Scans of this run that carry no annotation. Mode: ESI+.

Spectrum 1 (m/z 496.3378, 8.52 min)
strong (>30%): 496.3381
weak (<5%): 85.1009 125.0027 133.0876 166.0931 177.1135 333.1996 377.2156 465.3425 493.3345 494.3211 494.5718

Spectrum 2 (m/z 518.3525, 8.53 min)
strong (>30%): 518.3510
medium (5-30%): 133.0883 515.3859 516.3927
weak (<5%): 89.0611 125.0039 144.0802 309.2888 323.0954 367.1229 401.2954 445.3289 471.3369 489.3544 515.8469

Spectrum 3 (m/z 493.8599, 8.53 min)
strong (>30%): 89.0612 124.0837 133.0916 177.1148 491.3044 492.3436

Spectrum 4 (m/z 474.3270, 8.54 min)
strong (>30%): 474.3249
medium (5-30%): 133.0886 251.0502 307.1156 363.1816 471.3741 472.3735
weak (<5%): 89.0599 151.1167 309.2809

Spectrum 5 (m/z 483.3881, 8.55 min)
strong (>30%): 481.3655 483.3889
weak (<5%): 161.0538 397.3135 481.3025

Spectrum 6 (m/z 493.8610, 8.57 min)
strong (>30%): 102.0700 133.1019 149.0968 492.3138

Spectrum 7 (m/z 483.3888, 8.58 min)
strong (>30%): 483.3889
medium (5-30%): 481.3694
weak (<5%): 85.1006 133.0890

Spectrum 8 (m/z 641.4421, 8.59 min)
strong (>30%): 641.4443
medium (5-30%): 325.2050 337.1144
weak (<5%): 125.0010 133.0852 149.0644 177.1171 326.2106 389.2586 505.3423 638.3914 639.3948 639.4596 639.8950

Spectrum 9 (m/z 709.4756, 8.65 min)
strong (>30%): 706.5266 709.4726
medium (5-30%): 323.0918 365.1394 401.2986 445.3196 705.5269 707.4255 707.5204
weak (<5%): 337.1070 339.2592 357.2662 366.1464 383.2787 402.2978 446.3213 489.3558 706.4609

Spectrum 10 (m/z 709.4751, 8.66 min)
strong (>30%): 706.5247 709.4718
medium (5-30%): 323.0908 365.1396 401.2950 445.3215 707.5187
weak (<5%): 339.2570 357.2690 367.1242 383.2826 402.3013 446.3270 463.2485 481.2623 705.5184 707.4120 707.9297

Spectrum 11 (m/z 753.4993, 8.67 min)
strong (>30%): 753.4998
medium (5-30%): 367.1160 401.2951 445.3192 750.5513 751.5319
weak (<5%): 323.0900 357.2671 383.2835 402.2993 411.1422 446.3235 463.2593 489.3495 507.2699 749.5510 750.4539 751.4403

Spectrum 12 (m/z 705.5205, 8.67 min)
strong (>30%): 705.5220
medium (5-30%): 323.0917 365.1422 401.2955 445.3204 703.4368 703.5023 703.9445
weak (<5%): 117.0923 133.0871 175.1367 357.2663 366.1411 367.1180 402.2993 463.2481 687.4873 688.4958

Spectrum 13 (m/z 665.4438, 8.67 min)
strong (>30%): 662.5029 665.4460
medium (5-30%): 73.0649 145.1230 323.0908 357.2676 401.2950 445.3124 661.4979 663.4081 663.4863
weak (<5%): 279.0634 325.2032 339.2573 367.1221 402.2962 437.2326 663.9005

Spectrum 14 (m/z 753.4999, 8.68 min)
strong (>30%): 753.4999
medium (5-30%): 323.0919 367.1164 401.2960 445.3238 750.5567 751.5379
weak (<5%): 279.0632 339.2558 357.2685 368.1233 383.2805 402.2935 463.2538 489.3473 507.2820 749.5540 751.4633

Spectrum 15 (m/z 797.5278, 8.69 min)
strong (>30%): 797.5273
medium (5-30%): 184.0766 445.3235 794.5851 795.5660
weak (<5%): 323.0919 367.1183 383.2842 401.2976 411.1457 446.3250 489.3489 533.3768 551.3033 793.5773 794.4969 794.5316 795.9636

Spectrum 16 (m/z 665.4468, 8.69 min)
strong (>30%): 665.4464
medium (5-30%): 323.0896 357.2682 401.2914 445.3208 662.4990 663.4026 663.4800 663.9221
weak (<5%): 145.1233 279.0672 339.2550 402.2948 437.2350 463.2457 481.2580 525.2967 661.4948

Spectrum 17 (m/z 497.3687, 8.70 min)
strong (>30%): 381.2822 497.3685
medium (5-30%): 382.2866 423.2868 439.3222 440.3302 494.5724 495.3597 495.5711

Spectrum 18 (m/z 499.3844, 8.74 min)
strong (>30%): 499.3834
medium (5-30%): 381.2847 497.3693
weak (<5%): 195.1049 208.1065 382.2779 497.2857

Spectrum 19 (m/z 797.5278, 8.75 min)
strong (>30%): 797.5256
medium (5-30%): 445.3183 794.5743
weak (<5%): 184.0794 279.0614 323.0909 357.2688 367.1164 401.2925 411.1526 446.3224 489.3478 490.3415 507.2732 551.3100 793.5815 795.5154 795.5671

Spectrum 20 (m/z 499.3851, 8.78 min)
strong (>30%): 497.3680 499.3849
medium (5-30%): 381.2811 382.2876
weak (<5%): 208.1132

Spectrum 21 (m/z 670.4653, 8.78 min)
strong (>30%): 670.4636
medium (5-30%): 667.4534 667.5203
weak (<5%): 117.0922 175.1365 186.1291 313.2070 325.2026 365.1434 447.3008 505.3461 563.3903 621.4297 666.4460 667.3497 668.4440 668.5211

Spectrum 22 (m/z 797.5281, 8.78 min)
strong (>30%): 797.5269
medium (5-30%): 184.0767 445.3187 795.5563
weak (<5%): 323.0904 339.2597 357.2617 367.1199 401.2968 402.2970 411.1432 438.2883 446.3180 463.2488 489.3447 490.3495 794.5507 795.4738

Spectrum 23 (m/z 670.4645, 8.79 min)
strong (>30%): 670.4639
medium (5-30%): 667.4463 667.5182
weak (<5%): 73.0646 117.0895 157.1046 175.1340 313.2119 365.1469 389.2540 403.2966 407.2133 447.3141 505.3487 621.4202 668.4188 668.4594 668.5237

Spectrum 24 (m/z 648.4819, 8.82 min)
strong (>30%): 337.1108
medium (5-30%): 108.0855 117.0908 137.1087 157.1246 175.1355 338.1138 645.4942
weak (<5%): 87.0464 278.9968 646.4662

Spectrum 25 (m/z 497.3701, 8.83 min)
strong (>30%): 381.2827 382.2932 494.5722 495.3521 497.3726
medium (5-30%): 439.3255

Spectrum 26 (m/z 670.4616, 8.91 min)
strong (>30%): 670.4634
medium (5-30%): 325.2031 358.2751 365.1399 666.4648 667.4571 668.4573

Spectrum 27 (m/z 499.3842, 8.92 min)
strong (>30%): 499.3829
medium (5-30%): 381.2818 459.3307 460.3362 497.3105 497.3643
weak (<5%): 133.9737

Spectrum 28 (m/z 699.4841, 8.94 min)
strong (>30%): 699.4868
weak (<5%): 117.0935 157.1021 233.1821 337.1141 384.3306 401.3571 447.2998 505.3500 696.4419 697.4111 697.4889 697.9477

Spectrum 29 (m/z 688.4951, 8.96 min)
strong (>30%): 117.0927 175.1356 233.1780 313.2063 331.2147 389.2569 447.3036 448.3048 505.3435 561.3749 563.3817 621.4236 622.4324 679.4656 680.4799 685.4957 685.9130 686.4528

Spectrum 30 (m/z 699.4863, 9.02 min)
strong (>30%): 699.4848
weak (<5%): 115.0797 117.0911 175.1387 331.2116 384.3314 385.3339 389.2564 401.3614 447.3015 505.3391 563.3882 621.4254 665.6074 696.4453

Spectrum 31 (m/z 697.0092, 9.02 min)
strong (>30%): 117.0919 384.3316 401.3554 505.3406 563.3784 621.4345 679.4713 693.4672 695.4284
medium (5-30%): 157.1215 337.1096 371.2490 445.2971 564.3828

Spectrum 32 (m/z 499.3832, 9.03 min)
strong (>30%): 499.3809
medium (5-30%): 115.9616 497.2893 497.3669

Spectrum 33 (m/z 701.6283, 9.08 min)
strong (>30%): 384.3332 401.3586 698.4771 698.9767 699.4836 699.9874
medium (5-30%): 355.3051 385.3350 402.3594 665.6047 666.6087
weak (<5%): 386.3373

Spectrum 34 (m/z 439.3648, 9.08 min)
strong (>30%): 439.3643
medium (5-30%): 109.1002 121.1043 149.1355 177.1282 191.1841 301.2221 437.3436
weak (<5%): 135.0764 163.1139 233.1556 287.2403

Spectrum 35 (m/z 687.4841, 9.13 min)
strong (>30%): 684.4606 684.9639 685.4621
medium (5-30%): 115.0766 117.0939 389.2545 447.3023 505.3462 685.3190 685.8280 685.9702

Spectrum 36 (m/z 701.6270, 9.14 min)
strong (>30%): 384.3311 401.3563 698.4781 698.9755 699.4828 699.9879
medium (5-30%): 115.0754 355.3060 385.3317 402.3648 665.6025 666.6113 681.6071
weak (<5%): 117.0934 131.0853 386.3399

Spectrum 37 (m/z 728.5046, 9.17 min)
strong (>30%): 728.5073
medium (5-30%): 725.5010 725.8392 726.1740 726.5110
weak (<5%): 117.0924 157.1236 186.1266 448.2961 505.3074 505.3430 563.3755 621.4314 679.4713 724.9849 726.8444

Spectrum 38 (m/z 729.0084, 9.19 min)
strong (>30%): 729.0070
medium (5-30%): 725.5023 725.8415 726.1733 726.5071
weak (<5%): 117.0921 175.1364 331.2133 389.2525 447.2990 505.3404 563.3806 679.4651 725.9867 726.8573 727.1754 727.4231 727.5020

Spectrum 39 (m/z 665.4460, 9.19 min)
strong (>30%): 665.4436
medium (5-30%): 279.0667 313.2385 323.0936 357.2668 401.2942 663.4736
weak (<5%): 337.1105 365.1426 437.2296 481.2661 662.4613 663.8115

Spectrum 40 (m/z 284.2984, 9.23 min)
strong (>30%): 228.8966 284.2993
medium (5-30%): 115.9650 116.9709 117.9632 133.9773 210.8889 211.8861 212.8820 220.8738 222.8827 230.8928 233.9038 235.8938 238.8816 246.9092 256.8944 266.2888

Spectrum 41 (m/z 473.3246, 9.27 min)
strong (>30%): 305.1339 361.1967
medium (5-30%): 249.0745 306.1383 307.1147 362.1996 363.1814 417.2619 418.2597
weak (<5%): 251.0484

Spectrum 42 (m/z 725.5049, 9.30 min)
strong (>30%): 723.4872 725.5037
medium (5-30%): 117.0909 175.1355 401.2905 447.2927 505.3430 621.4225 667.3376 679.4688 723.4029
weak (<5%): 233.1769 337.1124

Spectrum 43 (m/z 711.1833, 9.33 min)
strong (>30%): 709.4691
medium (5-30%): 108.0857 115.0751 117.0929 157.1237 175.1350 186.1269 323.0910 357.2668 365.1429 366.1421 389.2545 401.2931 445.3196 621.4328 707.5001
weak (<5%): 137.1081 708.5041

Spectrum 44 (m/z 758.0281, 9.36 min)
strong (>30%): 758.0271
medium (5-30%): 754.4989
weak (<5%): 117.0906 157.1051 184.0706 331.2204 389.2617 445.2443 447.3018 505.3419 563.3777 621.4282 755.4952 756.4697 756.5135

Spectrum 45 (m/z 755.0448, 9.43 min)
strong (>30%): 753.4961
medium (5-30%): 117.0904 157.1059 367.1162 389.2571 401.2936 447.2839 505.3410 507.2734 563.3810 621.4316 679.4664 737.5083 751.5225
weak (<5%): 371.2486 387.2409 680.4678 752.5336

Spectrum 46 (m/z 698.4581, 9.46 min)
strong (>30%): 698.4598
medium (5-30%): 384.3318 675.9532
weak (<5%): 115.0753 265.2551 401.3534 675.4495

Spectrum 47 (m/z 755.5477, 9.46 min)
strong (>30%): 753.4946
medium (5-30%): 117.0925 175.1328 313.1904 323.0935 401.2895 445.3198 447.3011 481.2581 505.3370 563.3802 737.4971 753.3993

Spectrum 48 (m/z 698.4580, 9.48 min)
strong (>30%): 698.4590
medium (5-30%): 337.1094 384.3286 401.3508 675.4522 676.4597
weak (<5%): 695.5715 696.5438

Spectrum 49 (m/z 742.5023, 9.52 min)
strong (>30%): 742.5015
medium (5-30%): 175.1339 233.1775 387.2354 389.2533 445.2793 447.2990 503.3191 505.3406 561.3641 563.3815 621.4274 737.5133 740.4932
weak (<5%): 115.0758 371.2460 739.5436

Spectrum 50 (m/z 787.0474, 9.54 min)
strong (>30%): 787.0473
weak (<5%): 108.0869 117.0937 137.1044 157.1039 175.1352 215.1504 233.1760 389.2531 447.3013 505.3456 506.3436 737.5091 785.5235

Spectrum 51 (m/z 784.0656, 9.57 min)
strong (>30%): 117.0915 157.1192 175.1339 186.1248 215.1485 233.1775 389.2534 447.2930 448.2969 503.3282 505.3448 563.3802 564.3840 621.4212 679.4648 725.8307 781.5739
medium (5-30%): 726.8280

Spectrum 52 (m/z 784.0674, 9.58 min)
strong (>30%): 115.0762 117.0915 157.1055 157.1238 186.1269 206.1446 215.1478 233.1798 331.2174 389.2569 447.2987 505.3401 563.3815 621.4241 679.4630 725.5056 725.8424 781.5323

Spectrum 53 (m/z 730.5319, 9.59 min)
strong (>30%): 727.4785 727.9794
medium (5-30%): 87.0427 99.0832 115.0753 117.0903 447.2997 505.3392 704.4818 726.8449 728.4846 728.9828
weak (<5%): 157.1250 166.1323 233.1769 371.2361 448.3011 704.9678

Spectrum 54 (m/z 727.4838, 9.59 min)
strong (>30%): 725.5080 725.8359 727.4807
medium (5-30%): 108.0870 157.1216 175.1348 389.2572 724.4946 725.4112
weak (<5%): 87.0454 99.0827 115.0748 117.0896 166.1290 177.1216 195.1485 475.2988 704.9761

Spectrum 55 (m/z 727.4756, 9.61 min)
strong (>30%): 725.8351 727.4768
medium (5-30%): 87.0443 117.0913 157.1232 175.1361 724.4839 725.5023
weak (<5%): 108.0872 137.1074 186.1264 447.2993 505.3349 621.4176 679.4637 704.4725 725.7112

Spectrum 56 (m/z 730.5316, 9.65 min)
strong (>30%): 727.4779 727.9792 728.4789
medium (5-30%): 108.0865 115.0768 117.0919 133.0856 137.1068 166.1314 175.1360 186.1277 195.1553 215.1508 679.4731 704.4569 728.9811
weak (<5%): 291.2168 563.3810

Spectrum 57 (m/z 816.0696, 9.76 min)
strong (>30%): 816.0695
medium (5-30%): 814.5596
weak (<5%): 117.0907 157.1035 175.1348 186.1256 331.2095 389.2588 447.2934 448.2910 505.3321 563.3796 621.4191 679.4550 737.5128 795.5502 796.5582 812.5417

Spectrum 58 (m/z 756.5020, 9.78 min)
strong (>30%): 756.4961
medium (5-30%): 337.1132 734.0024 753.4889 754.5003

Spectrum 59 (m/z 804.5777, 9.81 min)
strong (>30%): 115.0763 117.0903 157.1053 157.1233 175.1351 233.1754 389.2546 447.2988 505.3414 563.3813 621.4263 679.4625 737.5076 795.5530
medium (5-30%): 99.0811 186.1255 445.2857 506.3449

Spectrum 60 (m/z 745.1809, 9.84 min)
strong (>30%): 745.1816
medium (5-30%): 380.2510 496.3326 525.3610
weak (<5%): 117.0911 157.1039 175.1338 186.1269 215.1507 438.2875 496.8399 525.8571 621.4249 664.0317

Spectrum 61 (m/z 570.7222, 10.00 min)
strong (>30%): 570.7195
weak (<5%): 203.0960 232.1162 249.0665 307.1096 328.1887

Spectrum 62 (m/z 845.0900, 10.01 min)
strong (>30%): 845.0868
medium (5-30%): 843.5781
weak (<5%): 117.0923 175.1374 186.1270 371.2437 505.3422 563.3868 621.4304 737.5046 795.5560

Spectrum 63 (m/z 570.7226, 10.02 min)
strong (>30%): 570.7222
medium (5-30%): 174.0758 249.0630
weak (<5%): 203.0945 307.1067 447.2960

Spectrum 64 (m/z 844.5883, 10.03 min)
strong (>30%): 844.5857
weak (<5%): 157.1023 175.1318 389.2524 447.2951 505.3390 563.3737 564.3890 621.4326 679.4637 842.1139

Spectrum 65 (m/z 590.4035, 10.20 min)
strong (>30%): 590.4025
weak (<5%): 155.0816 174.0734 205.0941 232.1142 389.2472 447.2942 563.3836 587.5558

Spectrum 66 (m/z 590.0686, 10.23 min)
strong (>30%): 590.0679
weak (<5%): 174.0721 233.1105 262.1363 389.2544 447.2947

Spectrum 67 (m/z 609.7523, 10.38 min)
strong (>30%): 609.7492
weak (<5%): 117.0921 215.1495 232.1138 233.1765 380.2498 389.2563 438.2853 447.2980 505.3381 563.3846

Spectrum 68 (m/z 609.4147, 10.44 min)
strong (>30%): 609.4155
weak (<5%): 115.0738 117.0903 155.0783 174.0709 175.0730 203.0934 233.1121 233.1750 300.1581 371.2437 380.7503 389.2557 409.2659 438.2899 447.2902 505.3380 563.3854

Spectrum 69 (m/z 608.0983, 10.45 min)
strong (>30%): 117.0926 155.0795 157.1230 174.0733 175.0708 175.1345 203.0957 232.1161 290.1566 313.2041 328.1880 389.2563 438.2963 447.3012 505.3412 525.3597 563.3851 564.3825

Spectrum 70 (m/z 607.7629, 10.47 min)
strong (>30%): 117.0945 157.1021 174.0742 203.0907 232.1134 261.1357 313.2042 389.2411 390.9800 438.2943 447.2908 496.3329 505.3335

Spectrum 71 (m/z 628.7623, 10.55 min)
strong (>30%): 628.7631 629.0964
medium (5-30%): 628.0906 628.4250

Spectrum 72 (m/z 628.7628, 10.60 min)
strong (>30%): 628.7628
weak (<5%): 115.0768 186.1284 203.0904 232.1142 233.1114 351.2261 371.2446 389.2488 409.2677 447.2937 448.2907 467.3102 467.8134 505.3381 621.4154 622.4321 625.0518

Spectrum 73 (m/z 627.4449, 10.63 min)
strong (>30%): 624.0381
medium (5-30%): 174.0701 175.1345 203.0944 204.0957 232.1140 342.2230 380.2477 389.2532 447.2929 467.3116 496.3312 505.3372 542.0167 563.3707 622.4248 624.3829 625.0376

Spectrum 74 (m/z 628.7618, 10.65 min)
strong (>30%): 628.7633
weak (<5%): 117.0890 174.0739 175.1362 203.0934 233.1161 249.0674 313.2023 365.1483 371.2431 380.2444 389.2545 409.2710 438.2911 447.2920 467.3116 505.3415 621.4214

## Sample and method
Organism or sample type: Homo sapiens
Instrument: maXis
Study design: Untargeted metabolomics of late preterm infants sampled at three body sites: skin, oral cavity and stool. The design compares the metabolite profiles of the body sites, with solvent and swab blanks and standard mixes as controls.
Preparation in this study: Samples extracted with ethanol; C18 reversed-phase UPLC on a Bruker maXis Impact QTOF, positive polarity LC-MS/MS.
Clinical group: healthy late preterm infant
Material: skin swab
Method: C18 RP-UPLC maXis Impact positive mode
